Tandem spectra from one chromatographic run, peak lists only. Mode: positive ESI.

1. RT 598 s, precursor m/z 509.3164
85.0296, 24; 144.1030, 4; 167.1406, 2; 184.0750, 2; 311.2238, 2; 509.3162, 100

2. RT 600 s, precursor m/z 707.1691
184.0726, 8; 265.2530, 2; 268.2640, 7; 311.2579, 3; 325.2741, 3; 339.2907, 19; 340.3016, 3; 357.0760, 3; 360.0311, 1; 569.4532, 2
571.4738, 2; 705.5353, 4; 707.1711, 100

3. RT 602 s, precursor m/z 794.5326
86.0982, 2; 124.9999, 2; 146.9815, 5; 184.0736, 100; 185.0773, 8; 224.1045, 4; 308.2957, 4; 387.2897, 10; 388.2921, 3; 611.4650, 16
612.4699, 7; 613.4799, 8; 614.4844, 3; 735.4586, 13; 736.4614, 8; 737.4757, 7; 737.5470, 6; 738.4756, 2; 738.5532, 2; 794.5345, 7

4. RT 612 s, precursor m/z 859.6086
146.9825, 4; 184.0734, 64; 261.1902, 3; 315.1563, 5; 394.3499, 5; 421.2100, 5; 441.2992, 100; 442.3017, 27; 583.4779, 4; 601.4924, 4
602.5190, 4; 613.4866, 3; 708.4533, 3; 735.4431, 3; 796.5535, 3; 856.4785, 3; 856.5385, 3; 857.1869, 4

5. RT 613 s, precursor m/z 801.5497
146.9822, 4; 164.0091, 3; 184.0734, 100; 185.0771, 5; 201.1647, 3; 341.3055, 14; 342.3123, 3; 395.3150, 2; 416.1811, 2; 416.2546, 2
559.4376, 3; 625.5222, 16; 626.5242, 5; 639.4995, 2; 641.5158, 3; 682.4410, 2; 710.4394, 3; 745.4803, 2; 782.5716, 2; 798.5657, 4
799.5656, 3

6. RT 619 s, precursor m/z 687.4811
184.0737, 10; 282.2764, 3; 339.2882, 3; 349.1989, 28; 350.2054, 7; 363.2137, 1; 405.2268, 7; 545.4600, 1; 685.3601, 1; 685.4431, 2
687.4805, 100

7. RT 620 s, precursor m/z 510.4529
85.0301, 24; 144.1046, 10; 451.3773, 5; 510.4525, 100

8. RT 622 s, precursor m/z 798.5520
86.0981, 3; 146.9818, 11; 184.0732, 100; 185.0762, 5; 246.0879, 6; 341.3055, 5; 359.2574, 3; 525.3937, 5; 591.5727, 4; 611.4703, 4
612.4686, 6; 613.4822, 11; 614.4799, 5; 639.5065, 3; 649.3849, 8; 657.5134, 3; 708.4609, 10; 709.4650, 5; 735.4590, 3; 736.4624, 6
737.4724, 10; 737.5468, 10; 738.4731, 3; 738.5516, 4; 795.5331, 4; 796.5497, 9; 796.6208, 10; 798.5618, 6

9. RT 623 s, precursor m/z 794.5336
86.0991, 4; 125.0008, 2; 146.9824, 6; 184.0735, 100; 185.0770, 7; 186.0778, 2; 187.0142, 2; 246.0862, 4; 525.3925, 3; 611.4646, 10
612.4650, 5; 613.4832, 5; 614.4872, 3; 649.3866, 3; 676.4547, 2; 708.4557, 5; 735.4569, 10; 736.4609, 4; 737.4726, 5; 737.5454, 6
738.5596, 2; 792.5717, 5; 794.5293, 7

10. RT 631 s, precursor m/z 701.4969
184.0729, 4; 339.2904, 1; 363.2150, 29; 364.2175, 7; 365.2191, 1; 419.2393, 6; 420.2437, 2; 639.4532, 1; 699.5210, 1; 701.4976, 100

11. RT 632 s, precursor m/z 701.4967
184.0724, 30; 363.2125, 36; 364.2150, 5; 365.2289, 3; 419.2415, 8; 420.2542, 4; 515.4581, 4; 631.4847, 4; 639.4609, 4; 698.5018, 5
698.5694, 2; 699.5060, 9; 701.4973, 100

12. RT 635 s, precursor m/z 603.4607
144.0832, 2; 293.2099, 9; 319.2240, 4; 321.2416, 2; 349.2328, 3; 600.4858, 4; 601.4060, 2; 601.5298, 54; 603.4609, 100

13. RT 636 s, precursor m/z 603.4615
184.0746, 2; 265.1757, 4; 291.1946, 3; 293.2090, 4; 294.2089, 2; 311.2613, 2; 313.2745, 2; 319.2280, 4; 321.2361, 2; 557.5032, 2
601.5287, 64; 603.4614, 100

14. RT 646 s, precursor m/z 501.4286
85.0290, 22; 132.0780, 9; 144.0995, 9; 158.9623, 8; 439.3802, 6; 440.3851, 6; 498.4528, 37; 499.4563, 34; 501.4305, 100

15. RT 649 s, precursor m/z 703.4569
184.0725, 79; 359.2549, 5; 533.4210, 7; 632.4977, 11; 633.5128, 7; 634.5112, 5; 700.4199, 100; 701.4290, 39; 701.5383, 14; 703.4609, 85

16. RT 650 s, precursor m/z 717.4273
151.1123, 4; 193.1585, 3; 282.2816, 2; 339.2913, 3; 441.2192, 7; 497.2806, 100; 498.2846, 33; 499.2862, 4; 715.5172, 2; 717.4285, 23

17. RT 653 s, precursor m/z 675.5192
138.0247, 6; 184.0749, 37; 211.0619, 5; 221.1173, 4; 223.1320, 9; 267.1236, 6; 335.2030, 8; 337.2350, 4; 361.2664, 6; 377.2335, 5
420.2835, 7; 433.2896, 19; 434.2948, 10; 447.3089, 6; 452.2774, 8; 461.3246, 6; 489.3573, 6; 521.3766, 6; 533.3812, 12; 548.3942, 5
559.3969, 100; 560.4023, 44; 561.4073, 5; 657.5080, 19; 658.5080, 11; 672.4960, 5; 673.5091, 33; 675.5173, 62

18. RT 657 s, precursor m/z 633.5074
293.2088, 4; 295.2267, 2; 313.2722, 2; 319.2239, 6; 321.2397, 3; 339.2918, 7; 361.2762, 2; 375.2511, 5; 630.4868, 3; 631.4930, 86
633.5059, 100

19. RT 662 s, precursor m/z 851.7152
184.0748, 20; 296.0489, 2; 547.4766, 3; 548.4634, 2; 569.4733, 3; 571.4736, 3; 572.4755, 2; 575.5012, 6; 596.4724, 4; 597.4880, 4
625.5184, 2; 851.7130, 100

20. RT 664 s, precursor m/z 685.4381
423.2021, 2; 424.2090, 2; 546.4857, 3; 547.4323, 3; 573.3029, 1; 629.3746, 10; 630.3819, 7; 682.5134, 3; 683.5198, 3; 685.4363, 100

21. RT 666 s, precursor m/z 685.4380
331.2636, 2; 335.2589, 1; 423.2050, 2; 522.8986, 1; 629.3729, 13; 630.3730, 4; 682.5096, 3; 682.5756, 2; 683.5190, 3; 683.5796, 2
685.4388, 100

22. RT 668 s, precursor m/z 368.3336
156.0838, 16; 158.0958, 6; 171.1046, 11; 368.3328, 100

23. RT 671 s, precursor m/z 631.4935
158.9668, 7; 226.9524, 5; 319.2263, 18; 321.2416, 8; 377.2654, 5; 628.5613, 5; 629.4736, 16; 629.5551, 30; 631.4905, 100

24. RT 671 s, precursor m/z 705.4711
184.0726, 20; 200.9546, 5; 637.4772, 24; 638.4800, 13; 645.3729, 20; 646.3729, 100; 647.3727, 30; 648.3851, 5; 703.5125, 6

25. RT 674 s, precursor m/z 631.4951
319.2228, 13; 560.5041, 41; 561.4504, 17; 561.5064, 21; 629.4769, 20; 629.5498, 20; 631.4941, 100

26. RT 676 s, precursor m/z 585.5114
137.0462, 100; 138.0465, 3; 273.1111, 3; 583.4900, 4; 585.5123, 27

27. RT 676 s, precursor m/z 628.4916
90.9768, 8; 560.5029, 87; 561.4514, 100; 561.5035, 42; 562.4544, 29; 562.5088, 8; 563.4580, 7; 625.4868, 7

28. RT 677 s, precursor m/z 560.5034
558.4897, 5; 560.5046, 100

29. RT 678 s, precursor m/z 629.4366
90.9790, 3; 319.2250, 6; 321.2357, 2; 560.5043, 53; 561.4494, 100; 561.5028, 20; 562.4503, 40; 563.4593, 7; 626.4806, 2; 627.4983, 4

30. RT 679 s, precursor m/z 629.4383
560.5026, 100; 561.4531, 25; 561.5068, 38; 562.4549, 10; 562.5095, 8; 563.4571, 4

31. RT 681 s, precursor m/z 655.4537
90.9761, 9; 319.2292, 9; 321.2405, 16; 586.5193, 18; 587.4667, 100; 588.4677, 48; 589.4755, 10

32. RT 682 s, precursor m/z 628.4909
90.9792, 2; 560.5026, 100; 561.4498, 77; 561.5042, 46; 562.4542, 20; 562.5057, 8; 563.4565, 3; 625.4819, 2

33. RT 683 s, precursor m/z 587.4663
584.4797, 4; 585.4504, 11; 585.5305, 5; 587.4678, 100

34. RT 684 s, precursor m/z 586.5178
144.0797, 1; 586.5182, 100

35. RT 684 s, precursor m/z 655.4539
90.9778, 3; 586.5172, 99; 587.4654, 100; 587.5214, 35; 588.4689, 41; 589.4630, 6; 590.4841, 3

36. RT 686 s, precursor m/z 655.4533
90.9775, 4; 339.2880, 3; 586.5185, 62; 587.3945, 2; 587.4668, 100; 587.5203, 24; 588.4675, 42; 588.5216, 7; 589.4665, 6; 653.5043, 2

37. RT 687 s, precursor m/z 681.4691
613.4834, 100; 614.4838, 60; 615.4856, 13; 679.4550, 5

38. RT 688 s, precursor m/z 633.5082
321.2423, 11; 377.2613, 5; 630.5457, 4; 631.4775, 8; 631.5464, 8; 633.5071, 100

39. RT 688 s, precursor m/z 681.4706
90.9771, 3; 613.4813, 100; 614.4849, 48; 615.4859, 12; 679.4460, 3; 679.5017, 2

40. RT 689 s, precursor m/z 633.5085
313.2718, 4; 321.2385, 9; 377.2695, 6; 630.5673, 4; 631.4879, 4; 631.5472, 5; 633.5081, 100

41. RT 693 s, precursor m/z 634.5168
144.0820, 5; 264.2708, 4; 327.2277, 6; 631.4891, 5; 632.5530, 4; 634.5186, 100

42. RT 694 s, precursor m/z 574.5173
573.4052, 3; 573.4938, 7; 574.5170, 100; 574.6064, 3

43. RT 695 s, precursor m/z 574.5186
572.4692, 1; 574.5181, 100

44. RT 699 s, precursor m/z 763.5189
101.0717, 100; 102.0741, 11; 184.0757, 9; 339.2907, 8; 430.2689, 4; 619.4738, 7; 623.4551, 6; 623.5067, 32; 624.5071, 8; 625.5035, 4
639.5016, 7; 759.5729, 4; 760.5712, 6; 761.5391, 6; 761.5906, 10

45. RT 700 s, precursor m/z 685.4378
685.4374, 100

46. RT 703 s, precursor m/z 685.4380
685.4382, 100

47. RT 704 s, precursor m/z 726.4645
685.4380, 100; 686.4416, 53; 687.4446, 11

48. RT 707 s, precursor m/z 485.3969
215.1048, 100; 216.1091, 14; 217.1100, 5; 233.1157, 10

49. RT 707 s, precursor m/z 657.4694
90.9785, 4; 589.4817, 100; 590.4850, 46; 591.4942, 6; 655.5495, 5

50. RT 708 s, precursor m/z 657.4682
589.4800, 100; 590.4836, 47; 591.4909, 10; 655.5244, 3

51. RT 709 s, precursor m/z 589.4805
310.3112, 9; 327.3431, 2; 586.5354, 2; 587.5478, 22; 589.4816, 100

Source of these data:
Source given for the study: food metagenome
Mass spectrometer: maXis
Study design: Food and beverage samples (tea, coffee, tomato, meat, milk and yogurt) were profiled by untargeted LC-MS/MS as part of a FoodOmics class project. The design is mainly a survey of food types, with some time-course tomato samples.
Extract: ethanol
Material: beef
Method: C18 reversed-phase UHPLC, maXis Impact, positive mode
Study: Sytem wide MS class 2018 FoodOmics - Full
